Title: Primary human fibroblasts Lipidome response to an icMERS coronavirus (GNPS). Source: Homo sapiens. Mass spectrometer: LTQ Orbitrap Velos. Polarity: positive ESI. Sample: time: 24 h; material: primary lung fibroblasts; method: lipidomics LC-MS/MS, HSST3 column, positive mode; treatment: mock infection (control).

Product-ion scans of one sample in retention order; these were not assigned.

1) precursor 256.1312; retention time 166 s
| MZ | Abund |
| :-: | :-: |
| 174.1486 | 100 |
| 256.1308 | 23 |
| 156.1381 | 12 |

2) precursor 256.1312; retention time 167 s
| MZ | Abund |
| :-: | :-: |
| 174.1645 | 100 |
| 196.1709 | 12 |
| 238.2085 | 12 |
| 174.8214 | 9 |
| 195.1912 | 5 |
| 239.1720 | 4 |
| 192.1910 | 3 |

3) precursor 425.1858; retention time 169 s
| MZ | Abund |
| :-: | :-: |
| 367.1227 | 100 |
| 407.2552 | 92 |
| 425.1907 | 24 |
| 408.1969 | 17 |
| 393.1487 | 17 |
| 324.2413 | 16 |
| 379.4375 | 13 |
| 406.2558 | 11 |
| 381.3019 | 10 |
| 323.2529 | 10 |
| 369.1057 | 10 |
| 389.3476 | 9 |
| 416.5096 | 7 |
| 365.3013 | 6 |

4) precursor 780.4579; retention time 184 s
| MZ | Abund |
| :-: | :-: |
| 133.0858 | 100 |
| 99.0441 | 23 |
| 155.0701 | 22 |
| 177.1118 | 21 |
| 111.0440 | 18 |
| 131.0701 | 11 |
| 173.0806 | 8 |
| 125.0597 | 8 |
| 129.0545 | 8 |
| 175.0962 | 6 |
| 199.0961 | 6 |
| 137.0596 | 4 |
| 287.1478 | 4 |
| 117.0910 | 4 |

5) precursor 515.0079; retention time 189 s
| MZ | Abund |
| :-: | :-: |
| 186.9950 | 100 |
| 268.9980 | 54 |
| 104.9922 | 37 |

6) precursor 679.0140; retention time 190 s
| MZ | Abund |
| :-: | :-: |
| 268.9982 | 100 |
| 186.9951 | 44 |
| 104.9922 | 11 |

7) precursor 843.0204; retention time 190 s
| MZ | Abund |
| :-: | :-: |
| 679.0592 | 100 |
| 761.0580 | 38 |
| 515.0629 | 22 |
| 597.0449 | 5 |

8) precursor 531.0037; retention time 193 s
| MZ | Abund |
| :-: | :-: |
| 226.9873 | 100 |
| 186.9950 | 27 |
| 268.9981 | 27 |
| 144.9845 | 20 |
| 104.9922 | 12 |
| 202.9687 | 8 |
| 203.0647 | 4 |
| 284.9719 | 3 |
| 120.9660 | 3 |
| 308.9900 | 2 |

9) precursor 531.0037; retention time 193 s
| MZ | Abund |
| :-: | :-: |
| 487.0658 | 100 |
| 473.0655 | 33 |
| 449.0325 | 12 |
| 367.0847 | 4 |

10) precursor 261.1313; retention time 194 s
| MZ | Abund |
| :-: | :-: |
| 243.2240 | 100 |
| 179.0872 | 19 |
| 244.3059 | 16 |
| 229.1675 | 14 |
| 170.1345 | 10 |
| 187.1785 | 9 |
| 123.9281 | 9 |
| 177.1828 | 9 |
| 202.1738 | 8 |
| 150.0847 | 6 |
| 109.0701 | 6 |
| 200.1302 | 5 |
| 197.1706 | 5 |
| 99.1334 | 5 |

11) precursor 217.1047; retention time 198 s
| MZ | Abund |
| :-: | :-: |
| 199.1266 | 100 |
| 98.1295 | 69 |
| 156.1919 | 62 |
| 200.1644 | 46 |
| 113.1452 | 40 |
| 173.1618 | 15 |
| 189.0713 | 13 |
| 188.0890 | 12 |
| 169.1859 | 10 |
| 135.0999 | 9 |
| 127.1315 | 9 |
| 181.0893 | 8 |
| 111.1343 | 7 |
| 157.1612 | 7 |

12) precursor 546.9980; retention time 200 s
| MZ | Abund |
| :-: | :-: |
| 528.9414 | 100 |
| 538.2073 | 33 |
| 538.9578 | 23 |
| 503.1479 | 20 |
| 529.8668 | 18 |
| 133.0728 | 18 |
| 353.3598 | 18 |
| 501.4865 | 14 |
| 500.4958 | 14 |
| 345.3288 | 14 |
| 459.5015 | 14 |
| 530.5876 | 13 |
| 489.1111 | 13 |
| 445.3998 | 13 |

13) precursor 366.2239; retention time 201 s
| MZ | Abund |
| :-: | :-: |
| 348.2832 | 100 |
| 349.1813 | 36 |
| 160.0658 | 25 |
| 322.0792 | 14 |
| 212.2594 | 13 |
| 294.2127 | 13 |
| 246.0372 | 13 |
| 228.2318 | 12 |
| 281.2303 | 12 |
| 307.9348 | 11 |
| 305.9852 | 11 |
| 185.2330 | 11 |
| 156.9282 | 10 |
| 323.1183 | 10 |

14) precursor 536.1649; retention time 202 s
| MZ | Abund |
| :-: | :-: |
| 299.0614 | 100 |
| 281.0508 | 59 |
| 149.0446 | 51 |
| 415.0359 | 45 |
| 344.9756 | 20 |
| 359.0282 | 17 |
| 167.0552 | 14 |
| 221.0838 | 10 |
| 223.0630 | 10 |
| 341.0173 | 8 |
| 239.0943 | 6 |
| 326.9648 | 5 |
| 225.0425 | 4 |
| 503.1073 | 4 |

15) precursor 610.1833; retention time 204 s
| MZ | Abund |
| :-: | :-: |
| 355.0692 | 100 |
| 285.0091 | 27 |
| 221.0838 | 26 |
| 299.0613 | 22 |
| 149.0446 | 17 |
| 239.0943 | 15 |
| 281.0507 | 13 |
| 400.9842 | 10 |
| 415.0357 | 10 |
| 418.9948 | 7 |
| 167.0551 | 5 |
| 344.9757 | 4 |
| 266.9985 | 4 |
| 225.0425 | 3 |

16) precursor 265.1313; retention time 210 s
| MZ | Abund |
| :-: | :-: |
| 247.2085 | 100 |
| 229.1890 | 39 |
| 144.1190 | 21 |
| 209.2044 | 13 |
| 223.2061 | 12 |
| 136.9513 | 11 |
| 219.1944 | 11 |
| 205.2358 | 10 |
| 165.0766 | 9 |
| 237.2511 | 9 |
| 157.0066 | 8 |
| 248.1794 | 7 |
| 221.0776 | 7 |
| 189.2263 | 6 |

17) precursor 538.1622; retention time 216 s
| MZ | Abund |
| :-: | :-: |
| 301.0583 | 100 |
| 299.0611 | 89 |
| 417.0340 | 86 |
| 149.0445 | 83 |
| 283.0476 | 56 |
| 281.0505 | 54 |
| 300.0616 | 41 |
| 346.9733 | 30 |
| 361.0257 | 25 |
| 282.0507 | 24 |
| 167.0552 | 23 |
| 151.0411 | 22 |
| 416.0365 | 15 |
| 221.0837 | 12 |

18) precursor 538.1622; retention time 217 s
| MZ | Abund |
| :-: | :-: |
| 521.1623 | 100 |
| 505.1525 | 32 |
| 283.0204 | 10 |
| 281.0457 | 7 |
| 282.1066 | 5 |
| 520.0008 | 5 |
| 522.0342 | 3 |

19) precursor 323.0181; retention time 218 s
| MZ | Abund |
| :-: | :-: |
| 305.2636 | 100 |
| 209.2304 | 25 |
| 263.2617 | 24 |
| 265.2299 | 19 |
| 280.2237 | 18 |
| 277.1983 | 17 |
| 213.0317 | 14 |
| 279.1362 | 14 |
| 153.9556 | 14 |
| 287.2952 | 13 |
| 142.9987 | 12 |
| 210.9258 | 11 |
| 173.1355 | 10 |
| 226.2046 | 9 |

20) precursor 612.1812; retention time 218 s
| MZ | Abund |
| :-: | :-: |
| 357.0668 | 100 |
| 355.0691 | 62 |
| 356.0696 | 36 |
| 221.0835 | 26 |
| 285.0089 | 23 |
| 149.0445 | 23 |
| 287.0061 | 20 |
| 239.0943 | 18 |
| 299.0611 | 17 |
| 301.0588 | 15 |
| 417.0340 | 13 |
| 402.9812 | 11 |
| 223.0802 | 11 |
| 281.0505 | 10 |

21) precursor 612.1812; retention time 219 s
| MZ | Abund |
| :-: | :-: |
| 357.0596 | 100 |
| 355.0983 | 65 |
| 356.0970 | 39 |
| 595.4156 | 13 |
| 594.3909 | 11 |
| 579.1489 | 9 |
| 283.1711 | 6 |
| 373.2195 | 6 |
| 221.1256 | 5 |
| 357.6649 | 5 |
| 281.0160 | 4 |
| 371.1265 | 3 |
| 223.1035 | 3 |
| 372.1703 | 2 |

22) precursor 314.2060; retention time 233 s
| MZ | Abund |
| :-: | :-: |
| 201.0812 | 100 |
| 297.2202 | 23 |
| 296.1288 | 20 |
| 181.0336 | 9 |
| 256.1040 | 8 |
| 182.1764 | 8 |
| 271.0919 | 7 |
| 183.0579 | 4 |
| 255.1891 | 4 |
| 184.0802 | 4 |
| 282.0964 | 4 |
| 195.1077 | 3 |
| 196.1377 | 3 |
| 269.1025 | 3 |

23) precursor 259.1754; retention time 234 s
| MZ | Abund |
| :-: | :-: |
| 195.0983 | 100 |
| 213.1723 | 91 |
| 140.1422 | 83 |
| 129.0415 | 58 |
| 102.9571 | 56 |

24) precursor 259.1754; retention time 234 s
| MZ | Abund |
| :-: | :-: |
| 227.1032 | 100 |
| 59.0425 | 50 |
| 241.1428 | 35 |
| 242.1423 | 17 |
| 213.2410 | 11 |
| 195.1032 | 10 |
| 201.1464 | 6 |
| 161.0266 | 5 |
| 223.2555 | 5 |
| 185.0994 | 5 |
| 199.1631 | 4 |
| 197.2031 | 4 |
| 187.1753 | 3 |
| 140.1771 | 2 |

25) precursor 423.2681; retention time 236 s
| MZ | Abund |
| :-: | :-: |
| 414.7676 | 100 |
| 423.2700 | 25 |
| 405.2384 | 22 |
| 223.0667 | 21 |
| 391.2349 | 9 |
| 363.2734 | 7 |
| 365.0377 | 5 |
| 406.2172 | 4 |
| 379.2832 | 3 |
| 359.4238 | 3 |
| 387.3145 | 3 |
| 347.4245 | 2 |
| 404.2640 | 2 |
| 342.2946 | 2 |

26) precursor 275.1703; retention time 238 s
| MZ | Abund |
| :-: | :-: |
| 258.1545 | 100 |
| 59.0763 | 68 |
| 257.2213 | 39 |
| 240.2221 | 29 |
| 233.1882 | 7 |
| 171.0272 | 7 |
| 217.2420 | 6 |
| 247.2334 | 6 |
| 174.1932 | 5 |
| 259.2784 | 4 |
| 212.2343 | 4 |
| 229.2044 | 3 |
| 243.2450 | 3 |
| 231.1782 | 3 |

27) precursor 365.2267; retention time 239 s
| MZ | Abund |
| :-: | :-: |
| 195.0988 | 100 |
| 151.0723 | 87 |
| 183.0990 | 50 |
| 165.0854 | 49 |
| 213.0979 | 33 |
| 275.9667 | 28 |
| 139.0719 | 27 |

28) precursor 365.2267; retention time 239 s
| MZ | Abund |
| :-: | :-: |
| 347.2847 | 100 |
| 333.2127 | 33 |
| 348.2474 | 22 |
| 305.1689 | 21 |
| 321.2460 | 16 |
| 307.2923 | 14 |
| 319.2463 | 13 |
| 355.9385 | 11 |
| 329.2413 | 9 |
| 308.2961 | 8 |
| 227.1831 | 8 |
| 277.2397 | 7 |
| 253.2581 | 6 |
| 209.1098 | 6 |

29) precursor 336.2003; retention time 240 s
| MZ | Abund |
| :-: | :-: |
| 319.2106 | 100 |
| 318.3253 | 57 |
| 123.1223 | 44 |
| 115.0672 | 32 |
| 301.2517 | 29 |
| 291.2917 | 23 |
| 251.1936 | 21 |
| 201.1378 | 18 |
| 169.1065 | 13 |
| 243.1151 | 12 |
| 279.2411 | 12 |
| 261.2166 | 11 |
| 101.1222 | 11 |
| 141.1595 | 9 |

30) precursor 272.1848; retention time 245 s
| MZ | Abund |
| :-: | :-: |
| 255.1486 | 100 |
| 196.0612 | 60 |
| 195.1007 | 20 |
| 254.2075 | 10 |
| 140.1651 | 5 |
| 242.1988 | 5 |
| 240.1452 | 4 |
| 214.2399 | 4 |
| 198.0881 | 3 |
| 156.1605 | 3 |
| 196.9064 | 3 |

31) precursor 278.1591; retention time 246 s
| MZ | Abund |
| :-: | :-: |
| 260.2930 | 100 |
| 261.1870 | 61 |
| 243.0746 | 60 |
| 192.1714 | 57 |
| 215.0551 | 41 |
| 129.0801 | 32 |
| 204.1703 | 15 |
| 246.0923 | 14 |
| 222.2455 | 13 |
| 115.1084 | 10 |
| 192.8022 | 9 |
| 217.2250 | 7 |
| 165.0630 | 7 |
| 250.2362 | 7 |

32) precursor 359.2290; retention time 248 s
| MZ | Abund |
| :-: | :-: |
| 123.0415 | 100 |
| 143.1176 | 70 |
| 211.0935 | 68 |
| 197.0778 | 62 |
| 137.0570 | 56 |
| 271.1135 | 45 |
| 285.1304 | 37 |
| 255.1197 | 19 |
| 271.1509 | 16 |
| 179.0675 | 13 |
| 181.0832 | 10 |
| 197.1140 | 9 |
| 98.0965 | 9 |
| 103.0390 | 9 |

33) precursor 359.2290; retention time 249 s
| MZ | Abund |
| :-: | :-: |
| 143.0461 | 100 |
| 271.1285 | 27 |
| 341.2942 | 16 |
| 285.2053 | 12 |
| 342.2513 | 12 |
| 211.1118 | 10 |
| 197.0499 | 8 |
| 255.1661 | 8 |
| 122.9745 | 7 |
| 136.9762 | 7 |
| 327.0658 | 6 |
| 143.8566 | 3 |
| 213.0708 | 2 |
| 329.2476 | 2 |

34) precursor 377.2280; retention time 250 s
| MZ | Abund |
| :-: | :-: |
| 345.2136 | 100 |
| 368.7278 | 98 |
| 359.2296 | 91 |
| 251.1280 | 32 |
| 360.2224 | 27 |
| 197.0943 | 18 |
| 317.2350 | 16 |
| 341.2574 | 16 |
| 319.2359 | 16 |
| 239.1779 | 15 |
| 195.0233 | 13 |
| 332.6820 | 11 |
| 181.0722 | 11 |
| 342.2633 | 10 |

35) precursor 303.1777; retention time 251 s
| MZ | Abund |
| :-: | :-: |
| 303.1766 | 100 |
| 155.0677 | 6 |
| 285.1816 | 5 |
| 123.1165 | 5 |
| 231.1345 | 4 |
| 243.1306 | 4 |
| 163.0727 | 4 |
| 172.1693 | 3 |
| 197.0778 | 3 |
| 285.0921 | 3 |
| 260.1668 | 3 |
| 102.0550 | 3 |
| 270.1894 | 3 |
| 198.9634 | 2 |

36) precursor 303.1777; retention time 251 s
| MZ | Abund |
| :-: | :-: |
| 271.1571 | 100 |
| 285.2045 | 88 |
| 286.1791 | 53 |
| 215.1239 | 29 |
| 267.2269 | 18 |
| 172.2202 | 16 |
| 245.2344 | 14 |
| 229.2184 | 11 |
| 243.1834 | 10 |
| 259.2094 | 9 |
| 255.0454 | 8 |
| 183.1176 | 8 |
| 211.1453 | 8 |
| 239.2278 | 8 |

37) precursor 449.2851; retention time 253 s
| MZ | Abund |
| :-: | :-: |
| 431.3053 | 100 |
| 329.2220 | 63 |
| 438.3282 | 55 |
| 432.2310 | 46 |
| 417.3671 | 40 |
| 433.2251 | 33 |
| 403.3724 | 24 |
| 419.4080 | 19 |
| 439.5146 | 14 |
| 440.3752 | 13 |
| 391.2977 | 12 |
| 405.3170 | 12 |
| 373.2607 | 12 |
| 233.1828 | 11 |

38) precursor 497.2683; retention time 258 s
| MZ | Abund |
| :-: | :-: |
| 195.0985 | 100 |
| 151.0725 | 53 |
| 165.0881 | 29 |
| 239.1248 | 24 |
| 163.0725 | 18 |
| 227.1247 | 14 |
| 271.1510 | 10 |
| 197.1142 | 5 |
| 241.1403 | 4 |
| 207.0985 | 3 |
| 209.1140 | 2 |
| 497.2738 | 2 |

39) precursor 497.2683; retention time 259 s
| MZ | Abund |
| :-: | :-: |
| 465.2741 | 100 |
| 271.1081 | 32 |
| 315.1729 | 22 |
| 195.0691 | 17 |
| 239.0764 | 10 |
| 433.2502 | 7 |
| 227.0813 | 7 |
| 488.2312 | 4 |
| 285.1443 | 4 |
| 165.0534 | 3 |
| 241.1744 | 3 |
| 269.1558 | 3 |
| 253.1685 | 3 |
| 479.3339 | 3 |

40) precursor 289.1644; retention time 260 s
| MZ | Abund |
| :-: | :-: |
| 156.1379 | 100 |
| 271.1655 | 54 |
| 157.1410 | 51 |
| 184.1685 | 46 |
| 202.1789 | 45 |
| 271.1234 | 30 |
| 139.0721 | 29 |
| 138.1270 | 25 |
| 177.1251 | 25 |
| 113.0597 | 23 |
| 109.8891 | 22 |
| 196.8437 | 22 |
| 119.0878 | 21 |
| 106.8875 | 21 |

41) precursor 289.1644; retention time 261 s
| MZ | Abund |
| :-: | :-: |
| 271.0936 | 100 |
| 272.1444 | 84 |
| 156.1289 | 33 |
| 157.1617 | 18 |
| 257.2353 | 18 |
| 243.2453 | 16 |
| 261.1993 | 13 |
| 254.1743 | 13 |
| 229.2282 | 12 |
| 231.2159 | 10 |
| 202.1820 | 10 |
| 189.1367 | 10 |
| 172.1823 | 9 |
| 213.1853 | 8 |

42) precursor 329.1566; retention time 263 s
| MZ | Abund |
| :-: | :-: |
| 255.1546 | 100 |
| 197.1361 | 39 |
| 137.1216 | 31 |
| 183.0794 | 30 |
| 181.0857 | 20 |
| 195.1225 | 14 |
| 123.0226 | 10 |
| 311.1683 | 9 |
| 239.1081 | 7 |
| 269.1703 | 6 |
| 237.2067 | 6 |
| 165.0580 | 4 |
| 138.0661 | 4 |
| 211.1419 | 4 |

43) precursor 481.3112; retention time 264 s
| MZ | Abund |
| :-: | :-: |
| 472.8205 | 100 |
| 463.3486 | 61 |
| 387.2136 | 59 |
| 405.3127 | 58 |
| 369.1984 | 58 |
| 423.2585 | 37 |
| 157.0131 | 26 |
| 449.3027 | 19 |
| 464.3262 | 16 |
| 353.1861 | 15 |
| 462.6906 | 14 |
| 123.1312 | 11 |
| 368.3537 | 11 |
| 181.1870 | 10 |

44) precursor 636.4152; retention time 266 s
| MZ | Abund |
| :-: | :-: |
| 133.0856 | 100 |
| 103.0389 | 37 |
| 99.0803 | 17 |
| 143.1059 | 12 |
| 177.1124 | 12 |
| 195.0976 | 11 |
| 592.3002 | 7 |
| 151.0725 | 6 |
| 260.8526 | 6 |
| 117.0919 | 5 |
| 313.1381 | 5 |
| 562.4208 | 4 |
| 134.0893 | 4 |
| 294.2061 | 4 |

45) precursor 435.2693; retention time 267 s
| MZ | Abund |
| :-: | :-: |
| 98.9841 | 100 |
| 210.9496 | 22 |
| 208.9525 | 7 |
| 133.0859 | 7 |
| 103.0390 | 4 |
| 269.1343 | 4 |
| 322.9193 | 4 |
| 195.0981 | 3 |
| 151.0730 | 3 |
| 136.0889 | 3 |
| 168.0988 | 2 |
| 285.1256 | 2 |
| 221.2655 | 2 |
| 250.9726 | 2 |

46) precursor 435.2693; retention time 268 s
| MZ | Abund |
| :-: | :-: |
| 322.8925 | 100 |
| 417.2708 | 91 |
| 418.2724 | 31 |
| 403.2383 | 28 |
| 321.0615 | 23 |
| 377.3335 | 21 |
| 324.9778 | 21 |
| 347.1898 | 18 |
| 341.3094 | 14 |
| 285.0657 | 13 |
| 212.9440 | 10 |
| 375.2708 | 10 |
| 329.3502 | 10 |
| 305.2694 | 10 |

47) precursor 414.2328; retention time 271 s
| MZ | Abund |
| :-: | :-: |
| 397.2561 | 100 |
| 309.1889 | 18 |
| 221.1356 | 17 |
| 133.0595 | 10 |
| 265.1559 | 7 |
| 396.3729 | 7 |
| 177.1686 | 6 |
| 353.2620 | 4 |
| 89.0027 | 2 |

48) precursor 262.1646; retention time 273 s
| MZ | Abund |
| :-: | :-: |
| 227.1534 | 100 |
| 245.1838 | 91 |
| 244.1942 | 55 |
| 217.1979 | 25 |
| 127.0991 | 20 |
| 185.2353 | 17 |
| 188.1277 | 10 |
| 113.0408 | 9 |
| 170.8735 | 8 |
| 97.1334 | 8 |
| 204.2238 | 6 |
| 98.9541 | 6 |
| 209.2253 | 6 |
| 220.2702 | 6 |

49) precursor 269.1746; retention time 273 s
| MZ | Abund |
| :-: | :-: |
| 209.1533 | 100 |
| 165.1636 | 52 |
| 251.1634 | 39 |
| 109.1012 | 26 |
| 163.1480 | 22 |
| 233.1534 | 22 |
| 123.1168 | 17 |
| 205.1583 | 16 |
| 165.0907 | 15 |
| 151.1480 | 13 |
| 167.0700 | 13 |
| 251.1270 | 13 |
| 95.0856 | 12 |
| 153.0910 | 12 |

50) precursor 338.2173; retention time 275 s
| MZ | Abund |
| :-: | :-: |
| 320.2394 | 100 |
| 321.2975 | 89 |
| 254.1682 | 77 |
| 115.1390 | 31 |
| 123.0266 | 30 |
| 280.3300 | 19 |
| 303.3647 | 19 |
| 292.3076 | 18 |
| 141.1389 | 18 |
| 306.2976 | 17 |
| 266.2631 | 13 |
| 287.2521 | 11 |
| 250.1134 | 11 |
| 262.3213 | 11 |

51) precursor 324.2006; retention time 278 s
| MZ | Abund |
| :-: | :-: |
| 306.1256 | 100 |
| 307.1469 | 32 |
| 292.0486 | 15 |
| 152.1424 | 13 |
| 254.0906 | 10 |
| 252.2411 | 9 |
| 251.2308 | 9 |
| 265.1183 | 9 |
| 236.1073 | 7 |
| 288.0780 | 7 |
| 138.0163 | 7 |
| 262.2618 | 6 |
| 165.1536 | 6 |
| 222.1965 | 5 |

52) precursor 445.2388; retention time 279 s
| MZ | Abund |
| :-: | :-: |
| 371.2391 | 100 |
| 195.0829 | 65 |
| 253.1364 | 63 |
| 429.1443 | 61 |
| 313.1858 | 41 |
| 311.2221 | 35 |
| 181.0823 | 28 |
| 239.1283 | 13 |
| 237.1199 | 11 |
| 137.0072 | 10 |
| 427.2633 | 9 |
| 183.0500 | 9 |
| 385.2973 | 8 |
| 255.1656 | 7 |

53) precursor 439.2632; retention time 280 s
| MZ | Abund |
| :-: | :-: |
| 421.2740 | 100 |
| 379.2296 | 56 |
| 381.1353 | 55 |
| 407.3092 | 48 |
| 307.2633 | 35 |
| 365.1880 | 28 |
| 351.3422 | 28 |
| 422.3450 | 25 |
| 363.4048 | 21 |
| 267.1279 | 21 |
| 325.2487 | 20 |
| 383.2344 | 19 |
| 193.1504 | 18 |
| 321.2635 | 15 |

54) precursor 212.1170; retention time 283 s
| MZ | Abund |
| :-: | :-: |
| 194.1798 | 100 |
| 195.1591 | 15 |
| 166.2043 | 13 |
| 148.1815 | 10 |
| 152.1720 | 10 |
| 184.1859 | 9 |
| 154.1219 | 9 |
| 176.1950 | 8 |
| 109.1222 | 7 |
| 151.1859 | 6 |
| 180.0770 | 6 |
| 182.1102 | 5 |
| 156.1104 | 5 |
| 140.1217 | 4 |

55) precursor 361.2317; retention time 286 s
| MZ | Abund |
| :-: | :-: |
| 343.2153 | 100 |
| 329.1941 | 31 |
| 344.2813 | 28 |
| 287.2240 | 27 |
| 255.1931 | 23 |
| 269.2605 | 17 |
| 326.2763 | 17 |
| 229.1209 | 15 |
| 213.1240 | 15 |
| 123.0977 | 14 |
| 197.0778 | 14 |
| 271.1893 | 14 |
| 155.1129 | 13 |
| 273.1587 | 12 |

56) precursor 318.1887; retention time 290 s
| MZ | Abund |
| :-: | :-: |
| 301.2098 | 100 |
| 300.3300 | 30 |
| 283.2247 | 29 |
| 157.0815 | 29 |
| 97.0341 | 13 |
| 169.1431 | 10 |
| 103.1179 | 9 |
| 99.1287 | 7 |
| 243.2668 | 7 |
| 286.2484 | 7 |
| 113.0661 | 6 |
| 124.1026 | 6 |
| 123.0995 | 6 |
| 230.2674 | 6 |

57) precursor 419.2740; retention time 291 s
| MZ | Abund |
| :-: | :-: |
| 387.3180 | 100 |
| 345.3013 | 91 |
| 401.2863 | 76 |
| 271.1655 | 50 |
| 213.1036 | 39 |
| 287.2234 | 37 |
| 331.3091 | 28 |
| 402.3285 | 27 |
| 389.2544 | 26 |
| 255.2780 | 25 |
| 315.3548 | 24 |
| 197.2182 | 21 |
| 269.2320 | 20 |
| 293.3303 | 19 |

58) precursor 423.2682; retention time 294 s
| MZ | Abund |
| :-: | :-: |
| 347.3010 | 100 |
| 405.3799 | 71 |
| 365.2796 | 62 |
| 363.2968 | 20 |
| 406.3157 | 19 |
| 329.2009 | 14 |
| 414.4677 | 12 |
| 391.3095 | 12 |
| 215.1230 | 10 |
| 393.3499 | 9 |
| 311.2827 | 8 |
| 179.1220 | 8 |
| 349.3500 | 8 |
| 387.3455 | 8 |

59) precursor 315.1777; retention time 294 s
| MZ | Abund |
| :-: | :-: |
| 163.0724 | 100 |
| 239.1247 | 42 |
| 177.0880 | 14 |
| 207.0984 | 12 |
| 209.1140 | 10 |

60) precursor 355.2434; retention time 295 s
| MZ | Abund |
| :-: | :-: |
| 195.0985 | 100 |
| 241.1404 | 44 |
| 165.0882 | 39 |
| 355.2447 | 18 |
| 285.1668 | 11 |
| 277.1768 | 8 |
| 209.1141 | 4 |
| 247.1663 | 4 |
| 309.2029 | 4 |
